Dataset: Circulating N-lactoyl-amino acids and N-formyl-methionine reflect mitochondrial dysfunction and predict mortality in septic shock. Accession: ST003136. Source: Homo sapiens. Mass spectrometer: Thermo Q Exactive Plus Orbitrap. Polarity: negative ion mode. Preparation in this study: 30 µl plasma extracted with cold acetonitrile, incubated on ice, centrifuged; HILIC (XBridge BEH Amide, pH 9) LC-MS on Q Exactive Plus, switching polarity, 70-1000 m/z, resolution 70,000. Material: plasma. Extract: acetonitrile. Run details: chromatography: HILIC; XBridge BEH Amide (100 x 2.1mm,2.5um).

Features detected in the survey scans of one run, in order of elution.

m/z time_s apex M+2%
288.049 177 1.4e5 -
545.138 177 8.9e4 -
372.105 177 4.4e4 -
94.005 177 3.5e4 -
119.062 177 3.0e4 -
133.051 178 3.3e5 -
151.061 178 3.1e5 -
186.041 178 1.5e5 -
199.059 178 6.0e4 -
117.061 178 5.8e4 -
217.089 178 5.2e4 -
262.034 178 4.2e4 -
157.051 178 4.0e4 -
118.005 178 3.5e4 -
348.133 178 3.3e4 -
387.046 178 3.1e4 -
239.116 178 3.1e4 -
343.077 179 1.5e5 -
147.066 179 1.3e5 -
320.065 179 1.1e5 -
322.062 179 4.8e4 -
359.052 179 4.0e4 -
463.147 179 3.8e4 -
533.284 179 3.0e4 -
284.089 180 4.6e5 -
317.066 180 1.3e5 -
341.110 180 1.1e5 -
146.966 180 9.7e4 -
122.025 180 4.7e4 -
383.070 180 4.5e4 -
460.148 180 4.4e4 -
319.063 180 4.4e4 -
123.056 180 4.3e4 -
513.234 180 3.3e4 -
366.092 180 3.1e4 -
203.033 180 3.0e4 -
262.620 182 1.5e5 -
159.103 182 7.5e4 -
152.047 182 6.7e4 -
136.991 182 3.4e4 -
